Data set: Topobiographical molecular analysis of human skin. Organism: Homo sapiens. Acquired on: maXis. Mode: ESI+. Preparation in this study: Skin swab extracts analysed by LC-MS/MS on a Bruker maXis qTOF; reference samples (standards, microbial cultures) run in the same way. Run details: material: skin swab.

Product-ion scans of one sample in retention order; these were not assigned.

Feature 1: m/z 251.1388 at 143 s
249.0732/177 | 245.0695/218 | 228.1211/208 | 221.0777/239 | 217.0756/218 | 208.9426/198 | 202.1052/229 | 193.1452/239 | 177.0537/260 | 173.1220/208 | 171.1266/239 | 160.0529/271 | 151.0332/198 | 138.0929/999 | 130.0498/208 | 121.0651/853 | 119.0538/218 | 105.0731/229

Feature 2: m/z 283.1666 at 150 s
281.1352/999 | 266.1422/280 | 265.2477/228 | 265.1391/999 | 242.0814/245 | 236.0855/228 | 203.1098/351 | 187.1668/324 | 178.1810/228 | 167.1422/228 | 141.1651/219 | 139.1128/438 | 133.0859/333 | 117.0897/280 | 111.1173/351 | 107.0880/368 | 103.0746/333 | 93.0725/219

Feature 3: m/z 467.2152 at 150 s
457.7574/919 | 457.2514/960 | 451.2598/879 | 402.2332/839 | 399.7212/879 | 341.9716/960 | 322.1422/879 | 317.0560/919 | 280.1285/839 | 243.0320/800 | 235.0677/839 | 200.0977/999 | 174.0282/839 | 140.0665/800 | 129.1038/800 | 115.0445/800 | 111.1165/839 | 105.0669/800

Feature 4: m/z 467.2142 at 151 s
461.2220/453 | 459.7587/396 | 441.7318/396 | 440.1745/396 | 398.2357/396 | 395.1234/453 | 381.2223/471 | 340.8180/415 | 315.1436/528 | 283.1495/867 | 281.1319/717 | 274.0885/377 | 244.1241/377 | 214.0980/396 | 198.1283/434 | 187.1143/396 | 132.1028/396 | 110.0711/999

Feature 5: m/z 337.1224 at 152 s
335.1090/750 | 322.1491/820 | 299.0589/713 | 279.1045/785 | 275.0966/713 | 242.1679/785 | 217.1383/535 | 201.0099/857 | 181.1201/785 | 131.0811/892 | 125.0962/785 | 120.0580/999 | 108.9932/713

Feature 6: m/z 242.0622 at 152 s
228.0307/521 | 224.0376/999 | 207.1396/804 | 180.1900/586 | 175.0945/543 | 156.0076/521 | 153.9953/478 | 149.9988/478 | 149.0992/500 | 145.1037/500 | 144.0280/500 | 143.0728/521 | 140.0710/478 | 137.0474/543 | 129.0720/608 | 128.0165/652 | 123.0455/500 | 111.0807/543

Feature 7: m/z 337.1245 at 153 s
335.1820/703 | 335.1275/592 | 307.1650/852 | 273.1346/703 | 219.1453/740 | 217.1463/814 | 216.1214/888 | 194.0606/777 | 192.0744/999 | 179.1320/703 | 176.1457/852 | 129.1013/814 | 103.0549/777

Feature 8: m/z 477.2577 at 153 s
430.7443/448 | 351.1985/500 | 329.1523/534 | 295.1029/999 | 275.1289/655 | 259.0880/637 | 257.1187/568 | 233.1165/500 | 209.1149/534 | 203.0712/534 | 185.0936/568 | 179.0497/517 | 173.0948/465 | 149.0957/706 | 134.0523/534 | 133.0523/879 | 115.0375/879 | 97.0323/414

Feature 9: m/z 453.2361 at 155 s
451.2148/631 | 416.2206/683 | 409.2371/657 | 358.8441/631 | 344.1809/604 | 309.9346/578 | 299.0417/631 | 283.1465/920 | 267.1581/999 | 250.0673/763 | 235.1346/578 | 194.0857/552 | 160.1131/657 | 150.0744/683 | 133.0574/788 | 129.1030/657 | 110.0689/604 | 103.0590/631

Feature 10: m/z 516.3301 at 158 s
514.5312/75 | 501.2835/88 | 500.2780/323 | 499.2762/999 | 470.2923/100 | 464.2370/85 | 455.2480/138 | 393.2106/72 | 343.6942/78 | 305.1581/97 | 276.1098/72 | 262.1417/75 | 261.1345/94 | 151.0966/75 | 133.0879/75 | 133.0620/81 | 129.1014/69 | 111.0452/78

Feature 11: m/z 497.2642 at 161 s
495.2216/538 | 491.7751/446 | 437.4673/415 | 392.2515/523 | 390.1123/369 | 383.2006/400 | 368.1763/461 | 346.6714/369 | 267.1540/553 | 265.1414/999 | 213.0926/415 | 204.9982/369 | 180.0807/353 | 166.0617/353 | 155.0703/415 | 131.0469/384 | 110.0689/492 | 104.0504/430

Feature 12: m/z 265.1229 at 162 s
250.1156/113 | 249.1120/999 | 231.0961/67 | 219.1035/125 | 208.1013/79 | 207.0988/69 | 205.0831/127 | 203.0723/63 | 202.0866/65 | 189.0901/83 | 187.0719/75 | 175.0695/54 | 173.0612/109 | 171.0970/69 | 141.0695/69 | 129.0670/71 | 121.0826/71 | 115.0546/65

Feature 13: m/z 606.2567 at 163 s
604.6929/636 | 524.2772/847 | 373.1330/999 | 365.1369/847 | 351.0680/787 | 309.1284/696 | 297.1605/605 | 295.1589/787 | 268.1729/605 | 267.1592/908 | 265.1382/968 | 249.1257/605 | 237.0897/908 | 235.1071/696 | 229.0347/666 | 228.1029/696 | 175.1208/636 | 150.0549/636

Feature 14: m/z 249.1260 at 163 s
231.0986/590 | 221.1147/433 | 204.0759/445 | 191.0931/325 | 187.0765/999 | 185.1205/361 | 174.0655/494 | 173.0694/361 | 160.0527/337 | 159.0776/771 | 157.0675/458 | 141.0881/385 | 141.0696/470 | 129.0686/433 | 128.0627/602 | 117.0691/506 | 116.0625/626 | 115.0520/494

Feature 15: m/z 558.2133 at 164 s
544.3060/270 | 543.3022/999 | 518.6248/87 | 361.1562/87 | 343.0976/138 | 325.0980/96 | 305.1629/138 | 287.1495/90 | 283.1544/106 | 243.1215/90 | 213.0721/112 | 199.0579/125 | 198.1393/93 | 182.0528/190 | 181.0506/681 | 177.1138/84 | 153.0544/122 | 133.0834/119

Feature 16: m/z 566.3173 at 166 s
564.7954/468 | 563.1868/766 | 506.0295/468 | 487.5736/468 | 473.7218/489 | 364.1967/489 | 323.1489/723 | 321.1364/489 | 309.1580/468 | 239.1053/617 | 236.1234/489 | 199.0752/510 | 182.1248/468 | 155.0791/447 | 141.1059/468 | 129.1037/850 | 120.0801/510 | 110.0723/999

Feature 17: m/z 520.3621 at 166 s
505.3139/88 | 504.3093/241 | 503.3076/999 | 459.2811/23 | 415.2501/68 | 398.2435/21 | 397.2385/29 | 371.2280/48 | 353.2148/37 | 327.1978/22 | 309.1924/23 | 283.1737/33 | 265.1631/52 | 222.1415/23 | 221.1387/61 | 177.1115/166 | 175.0955/22 | 133.0857/193

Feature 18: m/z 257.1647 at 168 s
255.1649/41 | 243.1232/51 | 240.1214/52 | 236.1111/46 | 219.2131/44 | 213.9225/63 | 180.9649/41 | 165.0921/71 | 147.0758/101 | 135.1178/57 | 130.0497/159 | 129.0655/664 | 128.1056/93 | 113.0909/41 | 112.0846/64 | 111.0803/999 | 103.0740/71 | 101.0705/66

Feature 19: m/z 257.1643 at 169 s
247.1340/81 | 207.1006/100 | 197.0858/96 | 189.0692/96 | 181.0875/85 | 172.9702/81 | 172.0197/89 | 147.0756/343 | 136.1181/93 | 130.0500/174 | 129.0663/987 | 123.1206/85 | 119.0797/77 | 116.9674/77 | 113.0867/96 | 111.0803/999 | 101.0716/77 | 99.0817/104

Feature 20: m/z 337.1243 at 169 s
335.1308/588 | 319.0359/999 | 304.1309/588 | 280.2548/588 | 280.0186/558 | 262.0203/558 | 261.1738/882 | 257.0613/705 | 248.1665/705 | 244.0060/646 | 207.9665/676 | 205.1207/558 | 190.0437/676 | 184.1265/734 | 167.0881/558 | 155.1039/558 | 147.0840/676 | 107.0755/646

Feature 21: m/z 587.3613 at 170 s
499.2720/454 | 455.2487/409 | 430.9178/386 | 375.1943/409 | 349.1869/409 | 305.1635/420 | 284.1674/386 | 283.1730/397 | 243.1234/375 | 239.1483/375 | 219.1198/454 | 217.1057/658 | 199.0930/454 | 177.1088/500 | 175.0954/454 | 173.0826/431 | 155.0719/692 | 133.0863/999

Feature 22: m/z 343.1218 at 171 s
341.1868/37 | 325.0938/110 | 283.1445/32 | 265.0701/35 | 200.0601/37 | 199.0590/133 | 182.0529/71 | 181.0494/999 | 164.0824/32 | 163.0753/228 | 153.0550/36 | 145.0488/33 | 140.0468/40 | 138.0302/31 | 127.0398/41 | 109.0292/32 | 108.0191/60 | 105.0334/73

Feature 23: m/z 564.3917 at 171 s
560.6547/41 | 549.3380/78 | 548.3334/303 | 547.3313/999 | 504.3109/60 | 503.3095/67 | 459.2859/43 | 441.2702/69 | 415.2442/50 | 397.2416/47 | 353.2199/75 | 337.0993/46 | 309.1909/78 | 265.1687/54 | 221.1373/71 | 177.1119/205 | 133.0856/157 | 110.0710/55

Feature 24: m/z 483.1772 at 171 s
481.2320/49 | 344.0942/66 | 343.1045/199 | 325.0924/86 | 313.0902/64 | 250.0838/69 | 231.0646/223 | 205.0478/49 | 203.0700/62 | 199.0583/66 | 182.0527/64 | 181.0495/999 | 171.0677/62 | 153.0544/97 | 151.0366/62 | 128.0396/47 | 125.0577/46 | 115.0551/79

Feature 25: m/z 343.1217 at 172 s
341.1913/171 | 328.1662/69 | 325.0909/254 | 320.1040/64 | 297.1212/67 | 293.1336/80 | 284.0653/61 | 283.1479/91 | 199.0585/184 | 181.0492/999 | 163.0761/523 | 155.0686/128 | 149.8212/64 | 138.0338/61 | 127.0394/104 | 109.0295/64 | 105.0344/208 | 99.0441/59

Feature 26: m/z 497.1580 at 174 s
343.1014/205 | 325.0915/146 | 279.1111/46 | 266.0901/48 | 263.1535/50 | 199.0611/187 | 197.0635/50 | 182.0526/120 | 181.0496/999 | 173.1036/44 | 171.0649/120 | 167.0753/46 | 155.0693/46 | 153.0541/130 | 140.0485/58 | 138.0334/44 | 113.0508/50 | 110.0690/44

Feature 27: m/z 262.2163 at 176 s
247.1113/81 | 245.1875/88 | 237.0591/75 | 227.1629/234 | 222.0244/110 | 209.1495/191 | 191.1425/188 | 183.1076/149 | 182.1069/999 | 171.1056/91 | 148.0403/78 | 147.0311/78 | 141.0681/81 | 129.0236/123 | 127.1119/185 | 126.0430/94 | 123.1206/91 | 109.1012/81

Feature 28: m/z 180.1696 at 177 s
175.0611/72 | 164.1377/150 | 163.1324/999 | 163.0285/72 | 156.0984/49 | 154.0751/197 | 153.0654/75 | 149.0459/72 | 145.0174/68 | 141.0697/73 | 128.0584/78 | 126.0421/101 | 119.0525/73 | 111.0096/65 | 110.0501/44 | 108.0717/78 | 107.0706/613 | 101.0945/81

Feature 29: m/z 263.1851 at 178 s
261.1097/79 | 247.1747/57 | 243.1229/61 | 232.0400/81 | 227.1654/140 | 227.1259/83 | 219.0901/135 | 217.0519/74 | 201.0836/94 | 184.0996/52 | 183.1109/96 | 182.1054/999 | 157.0556/100 | 154.0785/59 | 145.0158/109 | 129.0157/55 | 127.9925/52 | 119.0559/55

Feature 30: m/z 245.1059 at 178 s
238.1043/65 | 219.0877/94 | 209.1208/72 | 185.1142/94 | 172.0771/72 | 171.0624/98 | 170.0598/999 | 163.1133/68 | 147.1202/65 | 142.9803/88 | 140.0546/81 | 135.1248/91 | 130.0747/78 | 123.1140/65 | 121.1016/65 | 117.0642/75 | 115.0534/384 | 104.0707/68

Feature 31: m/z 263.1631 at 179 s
246.1424/109 | 245.1373/604 | 235.0607/75 | 229.1371/55 | 228.1326/89 | 227.1647/206 | 227.1276/999 | 209.1537/124 | 191.1400/69 | 189.1124/315 | 182.1050/200 | 172.1057/64 | 171.1006/298 | 154.0769/95 | 129.9704/53 | 126.0999/60 | 125.0954/251 | 97.0636/58

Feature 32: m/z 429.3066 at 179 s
427.2159/102 | 412.2068/80 | 393.2800/80 | 386.3010/89 | 377.2785/76 | 372.2024/55 | 370.1007/72 | 319.1054/55 | 307.9987/80 | 301.1288/85 | 268.1534/237 | 267.1581/999 | 212.1070/80 | 185.1131/85 | 181.0506/80 | 155.0396/97 | 131.0379/89 | 120.0798/182

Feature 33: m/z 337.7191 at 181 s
330.1887/176 | 329.6889/333 | 329.1864/999 | 318.6949/204 | 318.1953/449 | 277.1033/194 | 233.0668/245 | 232.1229/185 | 210.1137/328 | 209.0430/176 | 188.1034/106 | 179.1135/116 | 177.1084/111 | 168.0996/111 | 166.0908/139 | 145.0160/111 | 144.0757/111 | 133.0827/111

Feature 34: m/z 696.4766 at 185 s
694.3690/89 | 694.2607/100 | 693.4123/103 | 681.4197/218 | 680.4158/350 | 679.4109/999 | 572.5521/118 | 511.1297/103 | 397.2416/89 | 371.2193/89 | 353.2246/114 | 309.1966/93 | 265.1655/121 | 221.1362/132 | 177.1087/182 | 167.1858/89 | 134.0569/96 | 133.0860/271

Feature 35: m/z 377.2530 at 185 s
375.1959/145 | 371.6965/145 | 371.1965/243 | 368.7134/168 | 360.2086/153 | 311.6626/114 | 248.1396/940 | 245.0724/161 | 233.1305/227 | 216.1012/153 | 190.1162/321 | 189.1118/999 | 179.0743/168 | 172.1087/110 | 171.1011/646 | 150.0645/102 | 143.1063/176 | 125.0959/462

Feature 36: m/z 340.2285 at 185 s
338.2035/119 | 338.1668/181 | 338.1053/189 | 327.1965/132 | 266.1710/115 | 265.1597/140 | 243.1511/275 | 221.1395/510 | 199.1259/493 | 195.1173/173 | 177.1121/584 | 163.0752/645 | 155.1016/423 | 134.0938/197 | 133.0853/999 | 117.0899/160 | 105.0333/304 | 102.0637/160

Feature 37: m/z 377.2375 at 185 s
251.0877/74 | 249.1006/101 | 249.0630/74 | 248.1393/198 | 245.0706/77 | 190.1168/97 | 189.1115/550 | 185.0611/94 | 172.1037/148 | 171.1357/87 | 171.1025/999 | 171.0718/74 | 155.0841/74 | 133.0803/80 | 127.1077/77 | 125.0943/211 | 107.0869/80 | 97.1013/84

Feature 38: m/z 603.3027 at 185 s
601.3513/127 | 595.3523/103 | 543.6083/103 | 501.2554/111 | 416.1664/263 | 415.1644/999 | 401.1132/111 | 265.1471/103 | 264.0818/103 | 263.0785/302 | 245.0691/541 | 228.0661/151 | 227.0594/410 | 217.0813/147 | 210.0548/131 | 209.0463/247 | 135.0092/103 | 127.0898/103

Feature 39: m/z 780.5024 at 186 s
778.9404/157 | 774.0430/151 | 765.4395/337 | 764.4318/436 | 763.4320/999 | 719.4069/174 | 675.3510/151 | 663.3483/134 | 633.3157/151 | 430.1005/134 | 401.1239/296 | 371.2342/192 | 353.2205/134 | 266.1482/134 | 265.1599/186 | 136.0785/151 | 133.0822/244 | 99.0424/139

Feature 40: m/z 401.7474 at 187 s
394.2134/161 | 393.7123/477 | 393.2098/999 | 391.7342/67 | 391.2355/267 | 391.1945/112 | 390.7319/135 | 383.2216/69 | 382.7206/320 | 382.2192/217 | 349.1785/79 | 305.1550/74 | 296.1553/75 | 274.1358/67 | 252.1267/71 | 247.0619/66 | 177.1148/87 | 133.0855/92

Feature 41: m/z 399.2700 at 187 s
397.2149/59 | 393.7101/208 | 393.2104/999 | 391.7365/104 | 391.2326/256 | 391.1956/63 | 390.7334/382 | 383.2249/85 | 382.7250/258 | 382.2215/464 | 349.1896/61 | 347.1648/65 | 338.1946/124 | 296.1591/59 | 247.0911/81 | 245.1904/57 | 217.1062/73 | 191.0754/61

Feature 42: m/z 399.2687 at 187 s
397.2094/85 | 397.1325/80 | 394.2148/119 | 393.7142/437 | 393.2119/999 | 391.2336/461 | 390.7326/665 | 383.1508/90 | 382.7217/302 | 382.2200/376 | 344.6935/69 | 294.1793/74 | 252.1227/167 | 232.1320/69 | 217.0989/106 | 167.0736/74 | 155.0703/111 | 133.0883/95

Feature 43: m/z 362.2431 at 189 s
353.2170/113 | 343.1615/154 | 340.2097/146 | 327.2162/121 | 318.1955/128 | 309.1854/165 | 282.1718/102 | 265.1620/296 | 243.1526/307 | 221.1380/630 | 199.1240/406 | 177.1122/999 | 164.0803/102 | 163.0760/962 | 155.0978/359 | 133.0858/728 | 124.0831/172 | 105.0312/198

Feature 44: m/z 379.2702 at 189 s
373.7172/474 | 373.2132/970 | 371.2436/302 | 370.7354/999 | 363.2165/169 | 362.7247/162 | 362.2204/927 | 362.0676/104 | 351.2022/194 | 318.1941/111 | 221.1425/194 | 210.1165/158 | 199.1199/97 | 188.1027/169 | 177.1115/288 | 166.0873/187 | 155.1039/97 | 133.0863/270

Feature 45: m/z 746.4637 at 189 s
743.4756/999 | 743.2534/925 | 708.2437/925 | 686.0811/925 | 678.8151/888 | 595.3087/925 | 560.7911/962 | 504.5860/888 | 469.2495/925 | 411.9483/777 | 378.1230/925 | 316.1749/851 | 298.9729/777 | 265.0015/814 | 261.1351/925 | 185.0909/777 | 169.1318/888 | 121.0840/925

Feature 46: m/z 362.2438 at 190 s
346.1422/123 | 344.2415/208 | 327.2343/177 | 326.2307/358 | 318.7041/102 | 308.2165/106 | 301.1190/177 | 273.1253/119 | 255.1116/188 | 250.0820/150 | 243.1533/150 | 221.1353/218 | 177.1120/283 | 164.0750/133 | 163.0745/999 | 146.0908/106 | 133.0859/327 | 105.0338/123

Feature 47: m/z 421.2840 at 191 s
416.7277/97 | 416.2273/137 | 415.7260/366 | 415.2248/999 | 413.7447/168 | 413.2475/350 | 412.7446/855 | 404.7315/191 | 404.2322/257 | 403.1944/85 | 349.1830/85 | 329.1919/76 | 285.1677/106 | 274.1422/99 | 261.1094/80 | 243.1247/73 | 133.0850/68 | 131.0707/80

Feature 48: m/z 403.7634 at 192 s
401.7642/106 | 401.2638/84 | 396.7342/96 | 396.2280/92 | 395.7287/385 | 395.2266/999 | 393.7602/79 | 393.2514/400 | 392.7497/330 | 385.2355/86 | 384.7384/156 | 384.2335/306 | 254.1419/219 | 232.1272/113 | 188.1004/128 | 177.1120/156 | 133.0839/161 | 131.0674/77

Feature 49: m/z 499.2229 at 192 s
401.1173/536 | 383.2123/536 | 344.1145/560 | 343.1010/560 | 338.1767/609 | 337.0984/756 | 327.2070/999 | 299.1689/731 | 283.1718/512 | 232.1474/560 | 195.1230/756 | 185.1315/560 | 181.0506/999 | 178.0880/634 | 177.1132/512 | 173.0486/512 | 154.0188/560 | 133.0843/950

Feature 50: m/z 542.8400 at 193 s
541.3289/269 | 540.8311/286 | 540.3285/444 | 540.2621/210 | 535.2950/269 | 534.7975/695 | 534.2974/999 | 532.8217/292 | 532.3168/298 | 531.8148/397 | 524.8081/169 | 523.8219/163 | 523.2989/239 | 490.2861/199 | 437.2371/158 | 337.1039/234 | 199.0977/152 | 133.0875/315

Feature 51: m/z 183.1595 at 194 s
181.0830/60 | 175.0262/75 | 165.0538/66 | 159.9673/69 | 157.1401/167 | 156.1395/999 | 154.0780/75 | 153.0525/66 | 142.0380/63 | 132.9955/57 | 127.0955/54 | 114.9591/57 | 99.0777/57 | 99.0480/57 | 97.9687/134 | 95.0508/57 | 95.0314/63

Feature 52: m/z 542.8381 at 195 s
541.2941/188 | 534.2963/305 | 532.3228/159 | 531.8154/273 | 528.1801/149 | 527.1758/358 | 491.1592/135 | 344.1126/145 | 343.0998/634 | 337.1001/195 | 331.1760/135 | 325.0941/237 | 283.0776/128 | 273.1577/117 | 199.0590/255 | 185.0797/312 | 181.0493/999 | 133.0818/124

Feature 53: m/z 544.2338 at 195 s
534.2955/73 | 371.2286/74 | 344.1049/88 | 343.1012/225 | 337.1051/327 | 325.0921/73 | 243.1243/93 | 233.0778/157 | 199.0597/252 | 195.1216/99 | 185.0801/280 | 182.0510/225 | 181.0501/999 | 177.1105/150 | 154.0618/97 | 153.0538/152 | 133.0859/137 | 97.0303/73

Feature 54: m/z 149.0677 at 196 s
147.0767/92 | 141.0658/92 | 136.0694/100 | 130.0089/88 | 123.0808/76 | 107.0385/76 | 106.0350/179 | 105.0324/999

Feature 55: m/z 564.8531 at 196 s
563.3427/218 | 562.8452/298 | 562.3438/715 | 556.8091/764 | 556.3098/999 | 555.3399/209 | 554.8384/173 | 554.3302/617 | 553.8296/675 | 545.8165/204 | 545.3187/186 | 481.2527/195 | 365.1397/173 | 343.1011/218 | 239.1480/169 | 181.0497/191 | 133.0856/182 | 111.0431/178

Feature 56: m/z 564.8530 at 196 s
563.3452/195 | 562.8482/307 | 562.3408/290 | 557.3051/318 | 556.8052/826 | 556.3093/999 | 555.8376/190 | 555.3334/273 | 554.3331/876 | 553.8314/854 | 545.3177/218 | 525.2848/268 | 503.2551/167 | 482.2629/162 | 365.1348/229 | 349.1881/173 | 181.0486/240 | 133.0885/262

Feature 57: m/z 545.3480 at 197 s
534.7919/228 | 527.1838/160 | 521.1771/87 | 511.0463/87 | 470.7622/87 | 382.2177/95 | 360.2086/106 | 344.1131/129 | 343.1030/243 | 338.1080/406 | 337.1055/999 | 325.0948/87 | 233.0767/144 | 228.1269/95 | 199.0603/118 | 195.1186/91 | 185.0783/95 | 181.0491/726

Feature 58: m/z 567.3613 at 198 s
565.3309/505 | 564.8182/999 | 564.6393/364 | 564.2740/329 | 557.8052/505 | 556.8124/881 | 556.3156/729 | 546.3231/306 | 545.8372/412 | 448.2556/329 | 419.2253/376 | 375.2057/353 | 331.1720/470 | 195.1247/435 | 181.0470/458 | 177.1123/647 | 136.0832/294 | 133.0837/576

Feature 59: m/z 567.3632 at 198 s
565.8185/735 | 565.3311/790 | 565.2892/513 | 564.9179/500 | 564.8209/472 | 564.2767/985 | 563.4681/402 | 426.2492/375 | 395.0637/388 | 382.2369/596 | 365.1447/444 | 283.1708/444 | 239.1505/804 | 177.1113/472 | 161.0628/402 | 133.0841/999 | 111.0442/513 | 100.0537/388

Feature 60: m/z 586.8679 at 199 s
585.3657/284 | 584.8587/520 | 584.3582/638 | 579.3206/213 | 578.8225/497 | 578.3214/999 | 577.3511/112 | 576.3409/157 | 575.8416/603 | 568.3396/130 | 567.3281/148 | 536.3178/112 | 481.2640/192 | 437.2346/139 | 393.2133/130 | 349.1883/154 | 305.1618/189 | 261.1308/157

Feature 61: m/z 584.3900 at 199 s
579.3295/195 | 578.8192/448 | 578.3206/999 | 577.3495/114 | 576.8469/217 | 576.3475/437 | 575.8428/522 | 567.8376/156 | 564.2837/117 | 481.2652/153 | 437.2354/188 | 393.2104/153 | 371.2272/110 | 365.1463/107 | 267.1612/132 | 261.1298/149 | 177.1128/135 | 99.0440/107

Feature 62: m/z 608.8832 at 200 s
607.3777/218 | 606.8713/527 | 606.3685/772 | 606.1446/254 | 605.7983/304 | 601.3364/209 | 600.8311/541 | 600.3331/999 | 598.8641/173 | 598.3554/282 | 597.8544/858 | 589.3401/182 | 481.2615/191 | 305.1556/168 | 287.1462/186 | 243.1248/186 | 155.0704/209 | 133.0855/372

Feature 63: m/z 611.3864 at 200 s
609.8452/417 | 609.3502/639 | 608.8467/999 | 608.3151/450 | 601.3483/126 | 600.8398/268 | 600.3329/529 | 521.2607/182 | 305.1591/172 | 287.1477/109 | 267.1664/112 | 261.1327/185 | 199.0976/139 | 178.1144/142 | 173.0791/122 | 133.0866/159 | 129.1014/112 | 111.0436/116

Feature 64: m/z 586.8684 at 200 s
584.8463/752 | 584.3549/641 | 579.3303/555 | 578.8253/790 | 578.3162/678 | 576.3428/888 | 575.8398/654 | 523.3045/333 | 492.7896/432 | 459.2853/345 | 437.2390/518 | 375.2058/358 | 349.1848/469 | 283.1902/395 | 181.0504/432 | 133.0864/999 | 111.0438/531 | 102.0684/407

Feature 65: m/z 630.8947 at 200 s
629.3856/409 | 628.8884/443 | 628.3812/724 | 622.3502/999 | 620.8698/261 | 620.3671/395 | 619.8676/523 | 611.3619/288 | 437.2346/342 | 375.1096/208 | 365.1460/215 | 343.1099/208 | 331.1837/201 | 290.1694/322 | 287.1237/235 | 262.0741/221 | 239.1540/261 | 133.0856/463

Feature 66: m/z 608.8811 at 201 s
607.3684/384 | 606.8723/653 | 606.3705/999 | 601.3399/135 | 600.8367/620 | 600.3355/926 | 598.8599/256 | 598.3596/410 | 597.8568/575 | 590.3361/90 | 589.3411/249 | 481.2601/95 | 437.2348/101 | 393.2095/159 | 365.1332/102 | 349.1845/90 | 305.1599/170 | 133.0854/194

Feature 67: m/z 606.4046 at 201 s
601.8328/180 | 600.8340/848 | 600.3338/942 | 599.3563/194 | 598.8596/317 | 598.3585/999 | 597.8562/767 | 525.2883/166 | 481.2622/175 | 437.2365/194 | 393.2108/270 | 365.1405/152 | 349.1896/237 | 305.1584/227 | 287.1530/180 | 140.0452/152 | 133.0863/531 | 111.0451/185

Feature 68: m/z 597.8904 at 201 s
595.7938/214 | 595.3007/198 | 590.3412/309 | 589.8481/452 | 589.3472/254 | 530.2578/230 | 439.2548/182 | 393.2099/230 | 387.1766/222 | 349.1773/317 | 326.2191/206 | 317.1053/198 | 313.0883/444 | 291.1570/198 | 265.1439/222 | 239.1914/222 | 181.1174/198 | 133.0857/999

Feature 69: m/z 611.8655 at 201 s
609.8528/418 | 609.3506/865 | 608.8441/999 | 608.3178/311 | 600.8340/414 | 600.3348/665 | 547.2764/117 | 509.2772/140 | 482.2689/157 | 437.2337/150 | 393.2041/244 | 349.1765/157 | 305.1501/117 | 261.1308/177 | 177.1132/147 | 151.0428/137 | 133.0847/157 | 113.0634/127

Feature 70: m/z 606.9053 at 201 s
600.8347/665 | 600.3335/999 | 598.3570/371 | 597.8547/849 | 590.8542/232 | 565.2822/185 | 481.2612/237 | 437.2356/252 | 349.1847/191 | 337.1018/227 | 306.1590/180 | 305.1535/232 | 287.1478/185 | 267.1562/191 | 261.1354/340 | 217.1062/196 | 175.0946/216 | 133.0855/592

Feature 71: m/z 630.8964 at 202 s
629.3859/225 | 628.8858/400 | 628.3809/999 | 623.3480/255 | 622.3503/870 | 620.8722/200 | 620.3759/415 | 619.8678/610 | 611.3508/240 | 481.2708/205 | 437.2364/420 | 351.1835/275 | 305.1587/275 | 261.1317/255 | 199.0940/255 | 155.0692/215 | 133.0869/495 | 111.0439/195

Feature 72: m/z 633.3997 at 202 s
631.8646/301 | 631.3619/874 | 630.8612/999 | 630.3281/395 | 623.3519/82 | 622.8469/144 | 622.3474/347 | 525.2793/135 | 437.2356/123 | 419.2295/91 | 393.2179/137 | 337.1064/84 | 305.1575/150 | 265.1689/93 | 261.1320/98 | 217.1058/128 | 177.1114/116 | 133.0862/141

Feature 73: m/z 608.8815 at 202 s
607.3750/524 | 606.8715/926 | 606.3693/962 | 602.3535/487 | 600.8430/634 | 600.3433/670 | 598.3545/646 | 597.8604/975 | 589.3430/792 | 459.2198/402 | 437.2364/439 | 393.2063/475 | 375.2017/487 | 331.1970/475 | 331.1729/463 | 177.1132/402 | 133.0845/999 | 111.0446/585

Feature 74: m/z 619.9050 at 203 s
618.3209/216 | 617.3229/259 | 612.3663/323 | 611.8586/259 | 611.3589/999 | 576.9895/201 | 525.2958/237 | 521.2636/223 | 393.2080/561 | 365.1391/223 | 349.1835/194 | 337.1034/223 | 327.2038/244 | 305.1348/331 | 287.1524/194 | 243.1195/252 | 155.0692/237 | 133.0867/252
